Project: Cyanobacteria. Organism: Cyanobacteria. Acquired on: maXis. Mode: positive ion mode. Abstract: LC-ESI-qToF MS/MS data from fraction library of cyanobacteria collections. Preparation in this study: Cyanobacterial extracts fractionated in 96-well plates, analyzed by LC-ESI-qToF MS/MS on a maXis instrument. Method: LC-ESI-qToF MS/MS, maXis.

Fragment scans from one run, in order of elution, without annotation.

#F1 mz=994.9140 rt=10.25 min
{"peakList": {"522.5956": 100, "523.6013": 43, "524.6069": 11, "261.1579": 4, "158.9677": 4, "299.1500": 3, "226.9562": 3, "451.4402": 3, "569.3758": 3, "285.0647": 3, "523.4886": 3, "611.3598": 3, "341.1570": 3, "522.3599": 3, "337.1179": 3, "561.1752": 3, "787.8420": 3, "523.3962": 3, "673.2234": 3, "906.8391": 3, "260.1811": 3, "511.2746": 3}}

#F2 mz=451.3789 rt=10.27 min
{"peakList": {"451.3759": 100, "381.2973": 14, "413.2671": 13, "414.2662": 7, "271.2077": 5, "448.9698": 5, "420.8035": 4, "109.0981": 4, "434.4594": 4, "448.5061": 4, "219.9100": 4, "226.9517": 4, "255.2670": 4, "384.2709": 4, "167.1182": 4, "394.0274": 4, "165.1275": 4, "449.3917": 4, "189.9863": 3, "194.1930": 3, "243.9476": 3, "251.0836": 3}}

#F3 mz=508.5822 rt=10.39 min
{"peakList": {"508.5778": 100, "226.9516": 11, "256.2663": 10, "256.2989": 8, "306.8927": 7, "284.2972": 5, "371.1581": 4, "223.0982": 4, "428.7323": 4, "461.6548": 4, "392.8073": 3, "506.5555": 3, "500.8156": 3, "372.8856": 3, "269.1073": 3, "410.4585": 3, "373.1624": 3, "492.5520": 3, "207.9608": 3, "269.0126": 3, "234.1986": 3, "471.8110": 3}}

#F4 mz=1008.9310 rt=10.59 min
{"peakList": {"522.5956": 100, "523.5992": 42, "524.6031": 19, "362.9334": 15, "226.9525": 14, "430.9062": 13, "907.3362": 11, "605.7817": 10, "556.8221": 10, "791.3090": 10, "629.4637": 10, "505.2705": 9, "447.8947": 9, "524.2673": 9, "948.7149": 9, "293.1151": 9, "927.3131": 9, "702.8519": 8, "497.3695": 8, "539.2984": 8, "581.7952": 8, "242.9288": 8}}

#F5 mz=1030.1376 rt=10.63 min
{"peakList": {"522.5967": 100, "523.6036": 52, "226.9542": 11, "523.4024": 8, "963.8320": 8, "810.7889": 8, "758.6929": 7, "801.4423": 7, "700.5033": 7, "571.3868": 6, "905.0784": 6, "482.2179": 6, "352.7981": 6, "896.7068": 6, "260.0721": 5, "760.7007": 5, "930.3652": 5, "495.4012": 5, "897.7880": 5, "1027.6837": 5, "466.5174": 5, "524.8240": 5}}

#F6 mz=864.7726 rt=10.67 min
{"peakList": {"522.5973": 100, "523.5994": 42, "524.6096": 16, "362.9232": 10, "521.4963": 7, "582.9583": 6, "203.8314": 6, "333.3283": 6, "227.9634": 5, "253.8793": 5, "158.9708": 5, "523.2568": 5, "265.9726": 5, "634.9192": 5, "244.2368": 5, "481.8291": 5, "320.8650": 5, "430.9042": 5, "648.4055": 5, "321.8695": 5, "789.7207": 5, "660.8051": 4}}

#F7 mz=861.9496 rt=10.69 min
{"peakList": {"522.5950": 100, "523.5960": 28, "524.6020": 13, "320.8619": 13, "226.9506": 7, "388.8411": 7, "672.8358": 6, "762.8093": 6, "320.8950": 6, "813.2949": 6, "420.8889": 5, "247.0533": 5, "198.9717": 5, "592.8056": 5, "243.9380": 5, "363.9273": 5, "284.0674": 5, "362.9240": 5, "772.7471": 5, "795.1880": 5, "242.9288": 4, "322.8625": 4}}

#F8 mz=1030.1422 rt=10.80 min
{"peakList": {"522.5963": 100, "523.5947": 40, "226.9503": 15, "524.5996": 12, "430.9151": 11, "275.1281": 7, "65.0100": 7, "624.1608": 6, "473.8225": 6, "443.3773": 6, "961.6864": 5, "247.1280": 5, "998.8181": 5, "242.9284": 5, "582.8508": 5, "867.7696": 5, "896.8555": 5, "135.0075": 5, "190.0984": 5, "302.1725": 5, "522.5237": 5, "525.6202": 5}}

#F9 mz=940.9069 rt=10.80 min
{"peakList": {"522.5969": 100, "226.9524": 39, "523.6016": 28, "438.5066": 27, "430.8896": 11, "227.9537": 10, "736.8557": 10, "566.8953": 10, "226.0525": 9, "525.6208": 9, "702.8461": 9, "295.9355": 7, "898.3045": 7, "826.9616": 7, "500.2536": 7, "779.4883": 7, "488.8916": 7, "521.5494": 7, "362.9267": 6, "395.8340": 6, "770.7112": 6, "653.4612": 6}}

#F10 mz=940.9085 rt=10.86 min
{"peakList": {"522.5946": 100, "438.4997": 50, "523.6016": 49, "226.9503": 27, "634.8632": 15, "242.9227": 14, "498.9031": 12, "362.9279": 12, "566.8742": 10, "430.9189": 10, "522.7739": 9, "770.8399": 8, "851.6996": 8, "522.5146": 7, "255.1556": 7, "402.8189": 7, "480.5582": 7, "850.7473": 7, "279.0414": 7, "380.2005": 7, "885.2661": 7, "891.7744": 7}}

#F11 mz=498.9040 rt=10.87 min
{"peakList": {"226.9507": 100, "362.9248": 32, "495.5599": 16, "158.9624": 16, "294.9392": 12, "430.9071": 11, "456.8434": 11, "496.5742": 11, "252.8746": 10, "159.9687": 9, "363.9323": 9, "292.9612": 8, "496.3112": 8, "162.9834": 8, "142.8851": 7, "344.7838": 7, "78.9023": 7, "497.3574": 7, "246.0938": 6, "238.1104": 6, "240.2713": 6, "348.3296": 6}}

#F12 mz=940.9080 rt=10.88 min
{"peakList": {"522.5956": 100, "523.6030": 69, "438.5039": 40, "226.9509": 32, "702.8854": 12, "770.8433": 12, "226.7776": 11, "649.4439": 11, "421.7794": 10, "214.2619": 10, "373.2622": 9, "806.3055": 9, "437.4260": 9, "136.9992": 8, "294.9497": 8, "305.1835": 8, "439.4889": 8, "762.9191": 8, "699.3387": 8, "437.1971": 8, "498.8951": 8, "634.8567": 8}}

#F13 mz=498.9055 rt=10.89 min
{"peakList": {"226.9529": 100, "362.9272": 21, "495.5656": 15, "294.9379": 9, "158.9641": 9, "496.5753": 9, "320.8619": 6, "496.8051": 6, "430.9113": 6, "296.9474": 4, "162.9429": 4, "357.9233": 4, "388.8474": 4, "347.1644": 4, "227.9554": 3, "279.8229": 3, "497.2993": 3, "311.2671": 3, "228.9542": 3, "454.7743": 3, "496.3101": 3, "373.3047": 3}}

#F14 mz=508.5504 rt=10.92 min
{"peakList": {"508.5449": 100, "256.2598": 12, "441.3012": 10, "226.9470": 8, "506.5530": 8, "284.2965": 6, "306.8975": 5, "505.5254": 5, "379.1305": 5, "500.0459": 4, "438.7723": 4, "130.1270": 4, "262.9065": 4, "420.9630": 4, "242.9384": 4, "362.9565": 4, "506.5374": 4, "102.0298": 4, "227.9574": 4, "325.0410": 4, "442.2961": 4, "152.9907": 4}}

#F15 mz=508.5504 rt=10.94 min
{"peakList": {"508.5493": 100, "226.9563": 12, "441.2968": 9, "256.2610": 7, "371.1616": 6, "257.2582": 6, "506.5187": 6, "442.2917": 4, "370.8860": 4, "327.3125": 4, "415.7762": 4, "95.0885": 4, "316.7904": 4, "183.1709": 4, "270.2841": 4, "127.0327": 3, "505.3423": 3, "488.4218": 3, "254.2852": 3, "285.3134": 3, "101.9814": 3, "218.9164": 3}}

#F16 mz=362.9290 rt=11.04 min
{"peakList": {"226.9509": 100, "158.9640": 96, "360.3230": 8, "227.9570": 7, "256.1866": 7, "303.1676": 6, "97.9263": 6, "316.1990": 6, "176.9642": 6, "282.1352": 6, "126.0945": 6, "142.1652": 6, "361.1872": 6, "237.1012": 5, "253.0520": 5, "361.2380": 5, "143.8789": 5, "361.3009": 5, "159.9660": 5, "314.8485": 5, "158.9007": 5, "230.1289": 5}}

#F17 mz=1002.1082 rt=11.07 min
{"peakList": {"522.5949": 100, "523.5991": 64, "226.9520": 31, "524.6046": 13, "158.9634": 11, "494.5662": 8, "256.1515": 7, "362.9238": 7, "388.8502": 7, "530.8639": 7, "424.2109": 6, "430.9405": 6, "983.2308": 6, "523.9847": 6, "594.8146": 6, "969.8214": 6, "264.1349": 6, "522.2958": 6, "647.3964": 6, "728.7935": 5, "481.5313": 5, "582.7748": 5}}

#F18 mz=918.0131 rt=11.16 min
{"peakList": {"438.5051": 100, "439.5060": 34, "441.2942": 22, "226.9493": 18, "158.9623": 12, "440.5045": 12, "785.2400": 11, "162.1080": 10, "770.7342": 9, "438.4463": 8, "456.8731": 8, "504.3983": 8, "321.9332": 8, "382.3104": 7, "639.2888": 7, "828.7665": 7, "430.9088": 7, "502.3754": 7, "442.2947": 7, "375.3221": 7, "870.7574": 7, "436.4191": 7}}

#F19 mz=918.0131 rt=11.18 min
{"peakList": {"438.5020": 100, "439.5046": 60, "226.9503": 39, "442.2973": 13, "184.8963": 10, "430.9139": 9, "498.9026": 8, "506.7663": 8, "441.2958": 8, "315.1595": 8, "440.5092": 8, "737.7816": 8, "232.1382": 8, "413.2801": 8, "453.9514": 8, "252.8749": 7, "677.9797": 7, "502.3849": 7, "754.8708": 7, "478.1529": 7, "495.5871": 7, "522.5784": 7}}

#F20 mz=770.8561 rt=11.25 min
{"peakList": {"226.9505": 100, "498.8991": 38, "430.9133": 36, "158.9658": 33, "566.8873": 31, "362.9219": 25, "431.9048": 16, "702.8693": 13, "294.9374": 13, "499.9047": 11, "634.8752": 10, "159.9737": 10, "226.7924": 9, "227.9437": 9, "381.3069": 9, "228.9587": 9, "216.9241": 9, "635.8781": 9, "200.9486": 9, "432.9084": 9, "766.4796": 9, "467.1186": 8}}

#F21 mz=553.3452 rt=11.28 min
{"peakList": {"497.2777": 100, "498.2816": 38, "550.6288": 17, "499.2860": 11, "441.2188": 8, "497.3327": 7, "550.5804": 7, "430.9108": 7, "551.4620": 7, "239.1557": 5, "508.5446": 5, "158.9684": 5, "492.5472": 5, "546.3559": 5, "226.9482": 5, "254.2832": 5, "271.1254": 4, "271.2401": 4, "534.5710": 4, "279.1934": 4, "498.0398": 4, "515.2873": 4}}

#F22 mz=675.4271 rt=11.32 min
{"peakList": {"675.4218": 100, "226.9561": 11, "243.9411": 9, "517.3819": 8, "204.1043": 7, "397.1072": 7, "438.5153": 7, "136.1109": 7, "348.1517": 7, "265.9693": 6, "391.4440": 6, "430.9185": 6, "146.1151": 6, "309.1500": 6, "352.2487": 6, "254.2917": 6, "439.5062": 6, "632.5641": 6, "672.5526": 6, "673.9210": 6, "266.8594": 6, "672.7177": 6}}

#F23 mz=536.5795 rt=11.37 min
{"peakList": {"536.5768": 100, "284.2931": 21, "533.3665": 13, "492.5477": 9, "500.2282": 6, "482.5151": 6, "520.5742": 6, "521.5874": 6, "439.4352": 5, "534.3264": 5, "504.3096": 5, "158.9674": 5, "285.3069": 5, "505.3336": 5, "182.8937": 5, "302.1353": 4, "285.3506": 4, "200.9433": 4, "268.2984": 4, "355.3785": 4, "432.9175": 4, "471.7919": 4}}

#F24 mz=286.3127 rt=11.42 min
{"peakList": {"286.3096": 100, "284.2902": 18, "284.3325": 10, "268.3047": 8, "195.1147": 7, "245.1145": 6}}

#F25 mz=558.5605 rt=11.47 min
{"peakList": {"558.5577": 100, "226.9519": 9, "279.1906": 7, "556.5516": 7, "556.4590": 4, "556.8274": 3, "352.8430": 3, "425.1427": 3, "288.2764": 3, "294.9583": 3, "216.9227": 3, "515.2836": 3, "555.5819": 3, "327.1327": 2, "353.0915": 2, "362.9223": 2, "480.5133": 2, "540.8856": 2, "285.1120": 2, "319.8836": 2, "528.7161": 2, "516.1740": 2}}

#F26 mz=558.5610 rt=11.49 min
{"peakList": {"558.5569": 100, "352.8947": 8, "352.8017": 8, "354.9696": 6, "420.8797": 6, "527.4351": 6, "345.1944": 6, "158.9637": 6, "279.1961": 6, "556.3857": 6, "378.2162": 5, "555.8442": 5, "522.1052": 5, "555.4659": 5, "363.9390": 5, "228.9650": 5, "488.1888": 5, "525.2388": 5, "526.3067": 5, "493.9667": 4, "556.3434": 4, "226.9528": 4}}

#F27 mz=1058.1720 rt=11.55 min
{"peakList": {"522.5980": 100, "226.9545": 28, "1033.2028": 11, "748.8774": 11, "535.2889": 9, "158.9683": 9, "267.0703": 9, "320.8578": 9, "515.2238": 9, "582.3949": 9, "311.2036": 9, "453.5141": 9, "352.9022": 8, "125.0350": 8, "159.0712": 8, "240.9658": 8, "294.9475": 8, "421.0764": 8, "453.3615": 8, "855.8625": 8, "1053.2919": 8, "376.2596": 8}}

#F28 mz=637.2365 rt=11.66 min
{"peakList": {"637.2349": 100, "226.9510": 74, "362.9272": 48, "635.2324": 47, "158.9635": 29, "634.2362": 12, "498.9020": 12, "227.9550": 11, "430.9122": 10, "432.9115": 7, "566.8937": 7, "294.9404": 7, "431.9157": 6, "635.5464": 6, "536.5767": 6, "616.3212": 6, "634.7038": 6, "363.9254": 6, "561.1993": 6, "633.4204": 6, "90.9802": 5, "635.1118": 5}}

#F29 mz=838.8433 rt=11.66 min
{"peakList": {"226.9508": 100, "702.8591": 27, "566.8871": 23, "430.9075": 20, "227.9540": 14, "634.8718": 13, "158.9631": 12, "770.8557": 10, "498.8957": 9, "362.9272": 9, "567.8939": 8, "834.6287": 8, "790.2748": 7, "221.1575": 7, "265.9736": 7, "631.8389": 7, "797.0088": 7, "437.1895": 7, "574.6888": 6, "279.1780": 6, "305.1702": 6, "491.3430": 6}}

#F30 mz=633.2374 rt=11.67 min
{"peakList": {"226.9499": 100, "158.9645": 79, "430.9130": 56, "362.9286": 47, "633.2332": 39, "498.9034": 29, "631.1125": 26, "447.0614": 20, "294.9358": 14, "631.6788": 13, "536.5824": 13, "499.9125": 12, "566.8967": 12, "615.2436": 10, "298.9129": 9, "598.3937": 9, "367.0252": 9, "631.2540": 9, "500.9543": 9, "513.3383": 9, "351.0807": 9, "631.4341": 9}}

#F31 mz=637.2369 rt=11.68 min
{"peakList": {"637.2326": 100, "226.9514": 42, "635.2325": 38, "362.9285": 33, "430.9109": 24, "634.2378": 14, "158.9635": 12, "498.9037": 7, "431.9122": 6, "294.9346": 5, "363.9396": 5, "635.4644": 4, "536.5710": 3, "558.5649": 3, "634.1238": 3, "633.2423": 3, "482.5125": 2, "634.4581": 2, "102.0940": 2, "633.5406": 2, "362.9903": 2, "160.9757": 2}}

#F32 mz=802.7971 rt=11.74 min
{"peakList": {"226.9515": 100, "430.9143": 45, "362.9252": 25, "158.9651": 22, "566.8845": 22, "498.9076": 15, "702.8591": 12, "770.8811": 10, "322.9592": 9, "635.9170": 9, "568.9008": 9, "287.1789": 8, "634.8828": 8, "398.8778": 8, "667.8118": 8, "218.9222": 8, "364.9267": 8, "434.8824": 8, "502.4962": 8, "524.6002": 7, "663.0114": 7, "667.9609": 7}}

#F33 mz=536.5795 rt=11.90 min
{"peakList": {"536.5765": 100, "284.2957": 12, "534.5583": 8, "285.2930": 5, "534.3501": 5, "226.9534": 4, "533.3494": 4, "502.8886": 4, "532.8697": 3, "145.1134": 3, "299.3047": 3, "347.3607": 3, "158.9533": 3, "161.8648": 3, "520.5324": 3, "534.8333": 3, "252.9031": 3, "494.5293": 3, "533.5441": 3, "469.8155": 3, "256.2697": 3, "200.1964": 2}}

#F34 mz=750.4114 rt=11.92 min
{"peakList": {"709.3787": 100, "711.3790": 79, "710.3807": 54, "712.3798": 22, "750.4100": 7, "693.3454": 6, "713.3861": 5, "226.9519": 4, "694.3530": 3, "653.3267": 3, "695.3441": 3, "709.4890": 3, "714.3931": 3, "447.1404": 2, "746.8425": 2, "158.9607": 2, "654.3179": 2, "748.8433": 2, "710.6406": 2, "311.2912": 1, "606.4523": 1, "697.3574": 1}}

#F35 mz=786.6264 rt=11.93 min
{"peakList": {"718.6294": 100, "719.6368": 44, "720.6321": 20, "709.3796": 13, "507.4330": 11, "651.8649": 11, "583.8861": 11, "425.3221": 11, "366.8487": 11, "719.0548": 11, "362.9210": 10, "399.2748": 10, "447.9278": 10, "456.8344": 10, "474.8934": 10, "395.2483": 10, "582.8702": 10, "514.9435": 9, "740.5903": 9, "498.8952": 9, "699.4380": 9, "722.6182": 9}}

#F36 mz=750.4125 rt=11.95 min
{"peakList": {"709.3780": 100, "711.3788": 52, "710.3823": 51, "712.3808": 20, "713.3835": 5, "226.9502": 4, "693.3453": 4, "750.4053": 3, "694.3420": 2, "746.8402": 2, "695.3490": 2, "653.3062": 2, "747.8456": 1}}

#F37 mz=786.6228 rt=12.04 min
{"peakList": {"718.6316": 100, "719.6348": 34, "226.9494": 18, "709.3857": 16, "362.9272": 15, "786.6125": 13, "158.9652": 13, "447.9021": 10, "446.8924": 10, "514.8867": 10, "430.9062": 9, "651.8691": 9, "634.8889": 9, "721.6413": 8, "296.7766": 8, "522.5839": 8, "771.1951": 7, "740.6207": 7, "720.6381": 7, "784.6958": 7, "144.9963": 7, "510.7941": 7}}

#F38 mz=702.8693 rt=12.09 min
{"peakList": {"430.9131": 100, "226.9518": 81, "158.9621": 52, "345.1608": 28, "566.8879": 23, "227.9565": 19, "289.1011": 17, "498.8993": 17, "362.9268": 16, "361.1375": 15, "346.1646": 13, "401.2267": 13, "189.1615": 12, "290.1053": 12, "348.0868": 11, "634.8726": 10, "305.0701": 9, "418.2067": 9, "147.1175": 9, "431.9166": 9, "267.0999": 8, "327.1794": 8}}

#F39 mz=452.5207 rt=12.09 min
{"peakList": {"452.5197": 100, "381.3023": 13, "228.2729": 10, "382.2988": 8, "182.8936": 5, "398.0476": 5, "296.3271": 5, "414.2841": 5, "256.3078": 4, "354.2724": 4, "217.0768": 4, "184.8909": 4, "226.9553": 4, "450.1852": 4, "369.7945": 4, "407.2010": 4}}

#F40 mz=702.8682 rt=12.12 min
{"peakList": {"226.9519": 100, "430.9137": 93, "345.1618": 42, "158.9643": 38, "362.9270": 37, "498.9066": 29, "566.8851": 22, "363.9315": 22, "289.1010": 21, "401.2294": 20, "292.0159": 13, "147.1158": 12, "361.1396": 11, "431.9286": 10, "227.9514": 9, "294.9395": 8, "148.1237": 8, "380.1643": 8, "432.9219": 8, "698.5612": 8, "404.1422": 8, "226.9909": 7}}

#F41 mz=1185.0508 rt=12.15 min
{"peakList": {"522.5958": 100, "523.5997": 26, "226.9497": 12, "1185.0364": 8, "838.8307": 6, "524.6066": 6, "296.1627": 6, "1180.8248": 5, "536.3401": 5, "522.6682": 5, "1052.6670": 5, "653.3102": 4, "524.5093": 4, "796.7441": 4, "279.8466": 4, "576.9426": 4, "719.6302": 4, "760.8376": 4, "1043.3180": 4, "1100.3877": 4, "519.9655": 4, "641.1428": 4}}

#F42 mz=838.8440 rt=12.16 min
{"peakList": {"226.9505": 100, "566.8959": 25, "430.9131": 23, "362.9286": 15, "634.8715": 15, "158.9658": 15, "702.8611": 14, "686.4396": 8, "431.9157": 8, "770.8488": 7, "551.1960": 7, "492.5653": 6, "363.9465": 6, "494.9359": 6, "242.9382": 6, "294.9409": 6, "175.1266": 5, "173.0760": 5, "176.1324": 5, "107.9700": 5, "113.1027": 5, "164.0805": 5}}

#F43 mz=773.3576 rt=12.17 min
{"peakList": {"226.9493": 100, "773.3512": 88, "430.9161": 34, "362.9275": 32, "158.9669": 28, "566.8868": 23, "473.0742": 20, "498.9013": 17, "345.1620": 15, "360.9452": 13, "474.0805": 12, "771.4810": 11, "567.8887": 11, "417.0104": 10, "634.8772": 10, "702.8661": 9, "227.9619": 9, "90.9787": 8, "499.9031": 8, "110.0735": 8, "742.2157": 8, "390.6763": 7}}

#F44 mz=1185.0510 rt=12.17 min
{"peakList": {"522.5961": 100, "523.5999": 48, "1185.0430": 12, "226.9506": 11, "524.6030": 7, "158.9648": 5, "362.9264": 5, "523.3338": 4, "1119.3243": 4, "1153.7653": 4, "524.5411": 3, "430.9054": 3, "687.4267": 3, "1024.7766": 3, "431.9447": 3, "711.3700": 3, "517.5129": 3, "572.8241": 3, "156.9897": 3, "432.9214": 3, "673.3990": 3, "243.9350": 3}}

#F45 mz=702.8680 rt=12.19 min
{"peakList": {"430.9125": 100, "226.9511": 89, "158.9633": 76, "289.0985": 31, "345.1582": 28, "498.9036": 28, "362.9259": 20, "147.1177": 15, "663.4501": 15, "401.2180": 13, "227.9514": 12, "432.9164": 11, "495.2668": 11, "439.2042": 11, "305.0688": 11, "566.8970": 9, "294.9373": 9, "567.8898": 9, "119.0853": 8, "361.1372": 8, "174.9523": 8, "265.9559": 8}}

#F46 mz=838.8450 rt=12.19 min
{"peakList": {"226.9521": 100, "566.8951": 32, "702.8604": 25, "430.9148": 24, "175.1231": 14, "362.9207": 13, "158.9628": 13, "498.8991": 12, "634.8707": 11, "431.9195": 10, "227.9529": 9, "180.1128": 9, "294.9365": 9, "177.1400": 8, "179.1193": 8, "530.8409": 7, "686.4212": 7, "178.1386": 7, "567.8907": 7, "179.1658": 7, "178.1208": 6, "180.0541": 6}}

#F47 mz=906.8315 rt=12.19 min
{"peakList": {"226.9510": 100, "362.9258": 39, "770.8484": 36, "634.8663": 31, "158.9678": 25, "685.4432": 18, "498.8981": 13, "430.9066": 12, "294.9340": 11, "635.8712": 11, "567.8959": 10, "251.1148": 9, "241.1827": 9, "243.9511": 9, "903.5673": 9, "249.1502": 9, "863.7885": 9, "167.1798": 8, "245.0957": 8, "246.1063": 8, "274.1357": 8, "770.9336": 8}}

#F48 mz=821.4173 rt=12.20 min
{"peakList": {"685.4330": 100, "686.4413": 41, "226.9505": 21, "158.9608": 13, "161.1052": 12, "362.9271": 12, "821.4248": 10, "515.8839": 9, "687.4485": 9, "135.0990": 8, "404.9425": 8, "163.1198": 7, "430.9099": 7, "156.9896": 7, "242.9256": 7, "243.9473": 7, "624.8679": 7, "692.7958": 7, "164.1414": 7, "316.1458": 7, "352.3230": 7, "539.4277": 7}}

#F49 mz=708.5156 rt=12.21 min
{"peakList": {"708.5085": 100, "495.2661": 99, "663.4526": 75, "551.3246": 55, "496.2695": 44, "664.4540": 34, "552.3306": 20, "439.2010": 16, "665.4646": 16, "706.4929": 15, "705.4373": 15, "608.3923": 15, "440.2052": 15, "607.3865": 13, "383.1457": 11, "497.2755": 10, "647.8217": 10, "609.3950": 9, "226.9498": 9, "327.0710": 8, "551.0414": 8, "499.3153": 8}}

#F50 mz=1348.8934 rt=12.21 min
{"peakList": {"685.4345": 100, "686.4362": 43, "687.4363": 19, "1348.8854": 13, "688.4502": 6, "226.9514": 4, "690.6287": 3, "377.3995": 3, "226.9784": 2, "390.7350": 2, "657.7990": 2, "1137.7168": 2, "680.4876": 2, "686.5944": 2, "709.4269": 2, "1275.7177": 2, "924.6539": 2, "466.7059": 2, "598.8502": 2, "606.8303": 2, "634.8786": 2, "635.8714": 2}}

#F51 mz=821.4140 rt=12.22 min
{"peakList": {"685.4334": 100, "686.4380": 69, "687.4384": 31, "226.9515": 27, "162.1237": 23, "430.9169": 17, "161.1062": 15, "596.7966": 15, "294.9476": 14, "527.2427": 13, "154.1349": 11, "821.4083": 11, "634.8831": 10, "216.9183": 10, "771.3090": 9, "145.0870": 9, "151.1301": 9, "685.5435": 9, "161.0697": 9, "818.7014": 9, "184.8853": 8, "273.1808": 8}}

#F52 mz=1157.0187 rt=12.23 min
{"peakList": {"494.5668": 100, "495.5637": 41, "226.9530": 25, "498.9080": 18, "496.5684": 15, "1157.0096": 14, "362.9266": 13, "379.9092": 9, "430.9118": 8, "363.9377": 7, "226.9874": 7, "1154.8180": 7, "745.8688": 6, "884.2826": 6, "456.8264": 6, "665.9661": 6, "998.7564": 6, "158.9659": 6, "495.3606": 6, "719.6426": 6, "1155.1167": 6, "276.1760": 5}}

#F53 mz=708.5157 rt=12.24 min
{"peakList": {"495.2640": 100, "708.5093": 83, "663.4511": 64, "664.4594": 46, "551.3257": 41, "552.3290": 33, "439.2025": 31, "496.2684": 22, "607.3845": 22, "706.4243": 16, "704.4353": 15, "226.9507": 14, "705.4210": 10, "497.2730": 9, "665.4532": 9, "440.2012": 8, "158.9659": 8, "608.3956": 8, "430.9171": 7, "349.9809": 7, "498.9553": 7, "703.0016": 7}}

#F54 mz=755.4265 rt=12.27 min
{"peakList": {"711.3788": 100, "710.3851": 55, "712.3839": 47, "685.4309": 30, "686.4352": 26, "713.3881": 19, "695.3484": 13, "687.4452": 11, "226.9508": 9, "694.3547": 8, "498.8931": 5, "695.4011": 5, "753.4134": 5, "703.4556": 5, "751.4019": 5, "711.4947": 5, "714.3829": 5, "430.8489": 4, "656.3251": 4, "690.6451": 4, "752.4060": 4, "686.5291": 4}}

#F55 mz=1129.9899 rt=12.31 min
{"peakList": {"466.5326": 100, "467.5335": 42, "1129.9844": 18, "468.5416": 17, "226.9522": 9, "362.9268": 9, "430.9127": 7, "708.8235": 5, "353.2463": 4, "227.1463": 4, "702.8977": 4, "456.9327": 4, "263.1234": 4, "634.8880": 4, "466.4006": 4, "523.6020": 4, "1024.6801": 4, "453.8873": 4, "583.8851": 4, "387.0259": 4, "466.2072": 4, "515.8928": 3}}

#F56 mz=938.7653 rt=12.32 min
{"peakList": {"226.9520": 100, "362.9252": 38, "430.9151": 29, "702.8697": 27, "277.1757": 24, "498.8963": 19, "277.1462": 17, "566.8845": 14, "770.8433": 13, "634.8699": 12, "427.2785": 11, "829.3396": 10, "278.1442": 10, "396.9084": 10, "872.8495": 10, "561.3349": 9, "323.1808": 9, "278.1769": 9, "135.0493": 8, "742.5783": 8, "780.0505": 8, "158.9659": 8}}

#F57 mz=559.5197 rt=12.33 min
{"peakList": {"559.5167": 100, "226.9516": 13, "557.0920": 9, "158.9632": 8, "320.1539": 6, "362.9219": 6, "501.9654": 6, "354.8944": 5, "425.9099": 5, "423.7726": 5, "259.9081": 4, "363.2519": 4, "498.8781": 4, "184.8881": 4, "228.9596": 4, "483.3370": 4, "556.8879": 4, "358.9214": 4, "488.8881": 4, "539.5851": 4, "294.9341": 4, "310.9476": 4}}

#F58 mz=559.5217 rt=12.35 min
{"peakList": {"559.5157": 100, "226.9521": 22, "352.9038": 9, "330.8449": 7, "556.5388": 6, "422.8773": 6, "285.9190": 5, "557.0876": 5, "332.1591": 5, "518.5007": 5, "353.1084": 5, "491.3294": 5, "270.2776": 4, "557.6165": 4, "354.8871": 4, "379.7196": 4, "158.9680": 4, "528.8761": 4, "557.4142": 4, "90.9737": 4, "374.0359": 4, "422.9906": 4}}

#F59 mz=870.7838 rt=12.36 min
{"peakList": {"226.9530": 100, "566.8849": 25, "592.2640": 19, "594.2716": 16, "593.2791": 15, "430.9166": 14, "294.9400": 13, "158.9621": 12, "362.9263": 12, "868.5671": 10, "732.6415": 9, "153.1704": 8, "533.3621": 8, "703.3981": 8, "123.0447": 8, "808.4837": 8, "216.0137": 7, "474.8857": 7, "867.6406": 7, "685.4387": 7, "522.8514": 7, "211.1244": 7}}

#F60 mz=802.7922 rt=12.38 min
{"peakList": {"226.9524": 100, "146.1176": 32, "498.8998": 26, "566.8842": 22, "362.9278": 21, "158.9670": 17, "702.8644": 14, "770.8546": 13, "430.9140": 13, "431.9180": 12, "499.9098": 12, "315.1274": 12, "294.9472": 11, "474.3129": 9, "377.1792": 9, "137.1017": 9, "566.9369": 9, "770.5687": 9, "731.5286": 9, "159.9687": 8, "762.8202": 8, "522.5952": 8}}

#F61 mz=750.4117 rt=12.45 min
{"peakList": {"709.3796": 100, "711.3784": 62, "710.3821": 50, "712.3846": 23, "226.9521": 9, "693.3440": 7, "685.4288": 7, "746.8580": 5, "750.4151": 4, "466.5302": 4, "713.3933": 4, "747.8698": 4, "748.8629": 4, "430.9169": 4, "695.3456": 4, "711.4636": 3, "243.9412": 3, "158.9638": 2, "330.7494": 2, "710.2838": 2, "227.9572": 2, "362.9231": 2}}

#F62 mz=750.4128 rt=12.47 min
{"peakList": {"709.3796": 100, "711.3795": 57, "710.3823": 52, "712.3816": 22, "746.8400": 6, "750.4142": 5, "362.9279": 5, "226.9485": 5, "713.3873": 3, "430.9138": 3, "685.4324": 3, "696.3574": 3, "158.9651": 3, "747.8505": 2, "631.4279": 2, "710.9796": 2, "686.4477": 2, "747.4969": 2, "498.8996": 2, "714.4063": 2, "499.9135": 2, "730.8078": 2}}
